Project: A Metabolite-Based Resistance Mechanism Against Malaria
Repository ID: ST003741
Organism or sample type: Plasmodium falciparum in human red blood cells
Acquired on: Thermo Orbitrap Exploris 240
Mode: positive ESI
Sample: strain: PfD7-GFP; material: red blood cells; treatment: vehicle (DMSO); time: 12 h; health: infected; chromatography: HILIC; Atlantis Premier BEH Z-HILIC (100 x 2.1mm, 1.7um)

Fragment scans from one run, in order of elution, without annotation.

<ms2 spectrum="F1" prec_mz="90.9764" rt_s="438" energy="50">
<mz>69.6228 81.7443 80.8655</mz>
<int>100.0 98.3 90.2</int>
</ms2>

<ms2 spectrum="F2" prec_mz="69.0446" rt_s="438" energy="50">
<mz>69.0449 56.5424 42.8035 56.0878 55.4136</mz>
<int>100.0 16.4 14.5 14.2 14.1</int>
</ms2>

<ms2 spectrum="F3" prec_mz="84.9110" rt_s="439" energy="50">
<mz>84.9111 67.4409 69.5271 82.6289 54.0542 40.6788 70.9676</mz>
<int>100.0 3.7 3.1 3.0 2.9 2.8 2.7</int>
</ms2>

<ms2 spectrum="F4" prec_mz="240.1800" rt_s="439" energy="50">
<mz>94.2989 164.2031 160.1487</mz>
<int>100.0 91.3 83.4</int>
</ms2>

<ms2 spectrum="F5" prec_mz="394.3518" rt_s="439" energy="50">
<mz>195.1742 194.9442 380.0732 343.1714 51.0230</mz>
<int>100.0 89.5 88.9 86.3 82.5</int>
</ms2>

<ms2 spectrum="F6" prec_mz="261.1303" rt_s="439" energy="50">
<mz>261.1331 53.1168 77.3294 177.3407 64.3203 59.7591</mz>
<int>100.0 71.1 68.4 67.8 66.5 63.3</int>
</ms2>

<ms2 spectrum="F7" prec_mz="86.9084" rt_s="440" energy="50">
<mz>86.9085 49.8598</mz>
<int>100.0 4.9</int>
</ms2>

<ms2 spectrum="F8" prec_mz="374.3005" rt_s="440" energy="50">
<mz>246.3381 63.7337 313.0218 70.0470 56.1588 60.4595</mz>
<int>100.0 99.9 99.1 89.6 84.7 81.4</int>
</ms2>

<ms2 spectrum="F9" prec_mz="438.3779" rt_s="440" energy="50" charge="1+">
<mz>183.7033 203.5502 63.2147</mz>
<int>100.0 87.2 80.6</int>
</ms2>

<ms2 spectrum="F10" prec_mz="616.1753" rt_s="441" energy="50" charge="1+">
<mz>616.1757 557.1634 498.1496 497.1426 483.1264 482.1183 468.1013 467.0944</mz>
<int>100.0 74.2 72.4 49.7 16.4 10.4 3.6 3.5</int>
</ms2>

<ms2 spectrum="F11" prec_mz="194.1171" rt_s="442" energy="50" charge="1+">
<mz>135.0440 194.1171 58.0650 107.0491</mz>
<int>100.0 69.6 35.0 20.3</int>
</ms2>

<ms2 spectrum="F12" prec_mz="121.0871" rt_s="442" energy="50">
<mz>74.0784 121.0868 71.9373 47.9086</mz>
<int>100.0 22.5 9.7 8.3</int>
</ms2>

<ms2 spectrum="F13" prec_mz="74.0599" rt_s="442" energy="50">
<mz>46.0650 74.0601</mz>
<int>100.0 7.9</int>
</ms2>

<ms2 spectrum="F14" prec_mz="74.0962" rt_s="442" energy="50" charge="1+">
<mz>74.0963 46.0650</mz>
<int>100.0 11.0</int>
</ms2>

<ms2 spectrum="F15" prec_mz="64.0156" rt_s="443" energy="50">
<mz>49.4615 54.6185 43.4765 48.4179 45.7619 46.4332 47.6752 43.0677 44.0490 40.6094 51.0376 46.5937 58.0033 59.2209 55.5077 56.1598 40.3211 54.7407 42.7299 50.9696 46.1194 41.9268</mz>
<int>100.0 89.9 88.6 86.6 86.1 86.1 84.3 82.9 82.8 80.8 79.6 79.5 79.5 79.5 78.3 77.6 77.5 77.4 76.5 76.4 75.0 70.0</int>
</ms2>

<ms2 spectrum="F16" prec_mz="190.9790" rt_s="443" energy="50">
<mz>50.2131 116.1464 159.3941</mz>
<int>100.0 90.0 88.1</int>
</ms2>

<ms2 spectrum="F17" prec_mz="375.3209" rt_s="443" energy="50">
<mz>86.2447 212.7184 231.0493 160.6871 60.7073 56.6274 142.8485 64.6167</mz>
<int>100.0 85.4 82.9 79.9 77.1 75.8 73.2 72.1</int>
</ms2>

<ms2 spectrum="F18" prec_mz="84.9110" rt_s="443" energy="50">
<mz>84.9111 85.0761 84.9316</mz>
<int>100.0 1.1 0.6</int>
</ms2>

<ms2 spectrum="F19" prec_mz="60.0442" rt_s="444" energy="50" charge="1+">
<mz>60.0443 43.0178 42.0338</mz>
<int>100.0 36.8 2.7</int>
</ms2>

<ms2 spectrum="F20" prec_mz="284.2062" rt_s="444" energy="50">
<mz>119.8507 155.7801 258.8485 239.4182 241.5495 56.7939 169.4502</mz>
<int>100.0 91.5 90.8 89.5 79.6 75.6 72.2</int>
</ms2>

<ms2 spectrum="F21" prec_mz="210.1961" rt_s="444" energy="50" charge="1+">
<mz>83.1859 83.7010 95.0097 48.4467 109.5337 50.2416 55.4132</mz>
<int>100.0 90.0 85.9 84.8 83.2 79.4 75.6</int>
</ms2>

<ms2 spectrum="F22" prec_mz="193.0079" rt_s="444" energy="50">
<mz>56.7038 171.0335 44.5833 106.7715 111.6158 77.0194</mz>
<int>100.0 96.5 93.8 91.0 90.1 80.7</int>
</ms2>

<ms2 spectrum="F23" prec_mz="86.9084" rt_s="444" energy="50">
<mz>86.9085 65.0171 73.9486</mz>
<int>100.0 1.5 1.1</int>
</ms2>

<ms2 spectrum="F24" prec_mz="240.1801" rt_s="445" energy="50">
<mz>182.7261 156.5763 72.2404 112.3581 64.1547 124.3501 54.0320 177.7240</mz>
<int>100.0 94.6 90.8 86.8 84.0 81.8 81.0 76.0</int>
</ms2>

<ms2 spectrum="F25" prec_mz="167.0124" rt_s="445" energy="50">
<mz>84.9593 98.9458 112.0424</mz>
<int>100.0 79.8 63.3</int>
</ms2>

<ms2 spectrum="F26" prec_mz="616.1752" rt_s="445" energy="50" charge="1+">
<mz>616.1758 498.1498 557.1621 497.1414 483.1238 482.1179 468.1026 496.1322 557.0518</mz>
<int>100.0 89.6 81.1 51.1 12.5 10.9 6.7 5.3 3.9</int>
</ms2>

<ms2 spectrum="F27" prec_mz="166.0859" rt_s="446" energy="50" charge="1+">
<mz>120.0807</mz>
<int>100.0</int>
</ms2>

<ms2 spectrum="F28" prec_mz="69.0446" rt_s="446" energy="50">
<mz>69.0447 45.5702 47.5089</mz>
<int>100.0 12.2 11.8</int>
</ms2>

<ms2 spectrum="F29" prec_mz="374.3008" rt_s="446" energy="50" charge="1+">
<mz>91.2093 84.0436 62.6813 69.8058 70.8722 70.0655 94.8500 66.7759</mz>
<int>100.0 91.3 89.5 87.7 86.6 83.0 82.9 82.1</int>
</ms2>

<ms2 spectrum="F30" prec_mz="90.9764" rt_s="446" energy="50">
<mz>81.4403 50.5043 87.9454 61.0210 41.9478</mz>
<int>100.0 86.9 86.3 86.2 78.5</int>
</ms2>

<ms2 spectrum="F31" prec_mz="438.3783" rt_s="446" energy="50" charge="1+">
<mz>346.3589 73.0664 92.7212 80.6355 95.1738 79.0751 69.7476 66.6661 106.6802 83.2629</mz>
<int>100.0 97.9 89.8 85.5 85.1 84.2 83.2 80.1 78.4 75.5</int>
</ms2>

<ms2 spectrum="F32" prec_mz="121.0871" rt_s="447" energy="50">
<mz>74.0784 121.0878 105.2748 91.7790 57.2519</mz>
<int>100.0 45.9 14.4 14.2 13.0</int>
</ms2>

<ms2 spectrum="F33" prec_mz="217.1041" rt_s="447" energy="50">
<mz>217.1046 92.9581 84.0553 107.9990</mz>
<int>100.0 82.5 80.7 68.5</int>
</ms2>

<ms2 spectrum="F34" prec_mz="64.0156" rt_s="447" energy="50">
<mz>41.3746 54.7391 47.8841 42.1766 43.4278 41.8014</mz>
<int>100.0 92.2 85.7 82.7 81.7 76.2</int>
</ms2>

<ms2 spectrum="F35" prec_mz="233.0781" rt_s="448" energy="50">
<mz>111.9377 70.2995 87.9444 92.7898 65.0225 53.4189</mz>
<int>100.0 99.1 98.5 94.5 94.1 89.7</int>
</ms2>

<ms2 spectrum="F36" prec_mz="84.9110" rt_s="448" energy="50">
<mz>84.9111</mz>
<int>100.0</int>
</ms2>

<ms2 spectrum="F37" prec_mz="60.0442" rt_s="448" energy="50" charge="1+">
<mz>60.0443 43.0178</mz>
<int>100.0 38.7</int>
</ms2>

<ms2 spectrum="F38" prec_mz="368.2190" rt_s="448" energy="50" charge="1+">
<mz>149.9719 135.2041 106.9490</mz>
<int>100.0 95.8 94.6</int>
</ms2>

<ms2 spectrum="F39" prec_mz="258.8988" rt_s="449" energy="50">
<mz>81.6969 89.9065 179.8046 149.5310 96.5005 72.5032 197.3050</mz>
<int>100.0 94.1 93.5 93.4 91.5 82.8 77.6</int>
</ms2>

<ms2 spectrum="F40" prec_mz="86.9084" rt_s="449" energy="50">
<mz>86.9085 55.0049 51.8968</mz>
<int>100.0 2.9 2.4</int>
</ms2>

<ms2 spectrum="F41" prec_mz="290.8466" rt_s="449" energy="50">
<mz>122.9244 93.1867 148.3550 99.8532 172.1268</mz>
<int>100.0 6.8 6.5 6.4 5.7</int>
</ms2>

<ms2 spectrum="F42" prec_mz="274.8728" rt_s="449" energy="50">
<mz>122.9244 57.7080 79.8018 98.0946 163.8151</mz>
<int>100.0 34.7 29.6 29.2 28.4</int>
</ms2>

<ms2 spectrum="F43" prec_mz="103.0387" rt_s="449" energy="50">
<mz>85.0285 86.0964 97.5842 81.7004 72.2606 69.6165 66.4934</mz>
<int>100.0 81.7 81.1 81.1 80.3 76.8 76.2</int>
</ms2>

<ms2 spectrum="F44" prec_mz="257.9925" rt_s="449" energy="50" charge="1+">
<mz>58.3998 131.6454 142.5227 53.7679</mz>
<int>100.0 95.6 94.0 91.1</int>
</ms2>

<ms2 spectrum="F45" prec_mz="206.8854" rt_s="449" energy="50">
<mz>122.9243 76.3880 113.2641 50.6549 90.2911</mz>
<int>100.0 18.2 16.9 15.6 15.5</int>
</ms2>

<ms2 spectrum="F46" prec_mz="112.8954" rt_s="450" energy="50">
<mz>70.0651 96.0807 112.8957 44.0493 42.0336</mz>
<int>100.0 75.9 24.5 19.9 15.8</int>
</ms2>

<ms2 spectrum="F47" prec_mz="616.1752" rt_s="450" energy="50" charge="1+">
<mz>616.1754 557.1637 498.1494 497.1414 483.1255 482.1194 69.0100 468.0916 537.2621</mz>
<int>100.0 93.3 92.4 60.0 16.9 10.3 6.8 5.3 5.3</int>
</ms2>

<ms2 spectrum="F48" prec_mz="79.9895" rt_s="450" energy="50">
<mz>45.8449</mz>
<int>100.0</int>
</ms2>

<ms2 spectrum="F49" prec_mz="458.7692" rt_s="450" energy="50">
<mz>122.9243 206.8871 382.9553 222.0706 90.0693 148.9474 226.7435</mz>
<int>100.0 20.8 8.3 7.5 7.2 7.0 7.0</int>
</ms2>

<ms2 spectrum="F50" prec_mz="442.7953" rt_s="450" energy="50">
<mz>122.9244 294.2292 189.1688 232.1820 223.2063</mz>
<int>100.0 45.3 43.9 42.5 38.4</int>
</ms2>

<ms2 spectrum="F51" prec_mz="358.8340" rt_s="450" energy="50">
<mz>122.9246 159.5936 69.1830 54.1062 136.0435 94.2451 177.7663 94.2004 99.7856</mz>
<int>100.0 63.9 62.2 61.8 60.4 56.4 54.9 53.6 53.5</int>
</ms2>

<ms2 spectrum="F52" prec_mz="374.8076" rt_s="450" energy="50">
<mz>122.9245 271.1075 101.3656 55.6599 199.9526 53.7779 99.4171</mz>
<int>100.0 75.4 68.7 68.2 67.8 65.6 64.7</int>
</ms2>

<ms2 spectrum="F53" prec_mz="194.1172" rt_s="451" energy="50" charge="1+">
<mz>135.0441 194.1171 58.0650 107.0494 127.9833</mz>
<int>100.0 46.0 30.5 26.2 9.4</int>
</ms2>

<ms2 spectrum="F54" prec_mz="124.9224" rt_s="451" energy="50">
<mz>40.9612 107.0602 60.7909 55.3601 101.3963 86.7644 56.5355</mz>
<int>100.0 11.9 10.3 9.9 9.6 9.2 8.5</int>
</ms2>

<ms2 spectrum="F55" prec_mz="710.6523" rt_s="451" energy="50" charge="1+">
<mz>122.9242 206.8864 290.8456 80.9588 208.0574 379.9036</mz>
<int>100.0 55.2 14.5 8.9 7.9 7.9</int>
</ms2>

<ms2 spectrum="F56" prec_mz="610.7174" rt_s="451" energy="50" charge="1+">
<mz>122.9246 206.8861 601.4341 256.0587</mz>
<int>100.0 94.4 71.3 67.3</int>
</ms2>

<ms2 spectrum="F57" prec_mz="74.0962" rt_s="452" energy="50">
<mz>74.0964 46.0651</mz>
<int>100.0 11.0</int>
</ms2>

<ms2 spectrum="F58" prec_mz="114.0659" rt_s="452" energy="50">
<mz>114.0659 44.0494</mz>
<int>100.0 94.2</int>
</ms2>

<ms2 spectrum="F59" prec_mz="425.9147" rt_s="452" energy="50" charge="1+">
<mz>257.9929 302.9486 195.2018 73.9287</mz>
<int>100.0 66.1 48.1 47.4</int>
</ms2>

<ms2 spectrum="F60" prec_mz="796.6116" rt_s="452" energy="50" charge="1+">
<mz>122.9245 206.8853 290.8461 161.9504 635.3273 208.8844 124.9221</mz>
<int>100.0 71.9 21.6 18.1 14.1 13.9 13.2</int>
</ms2>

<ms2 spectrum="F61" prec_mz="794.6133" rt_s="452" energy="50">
<mz>122.9243 206.8858 290.8466 385.7009</mz>
<int>100.0 58.7 38.8 8.0</int>
</ms2>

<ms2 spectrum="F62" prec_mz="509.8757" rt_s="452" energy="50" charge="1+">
<mz>319.6096 70.1683 306.0871 313.6962</mz>
<int>100.0 98.4 98.3 95.0</int>
</ms2>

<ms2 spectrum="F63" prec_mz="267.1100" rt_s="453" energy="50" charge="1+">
<mz>246.5341 66.3236 95.5121 267.1068 118.7467</mz>
<int>100.0 86.2 85.1 83.8 81.2</int>
</ms2>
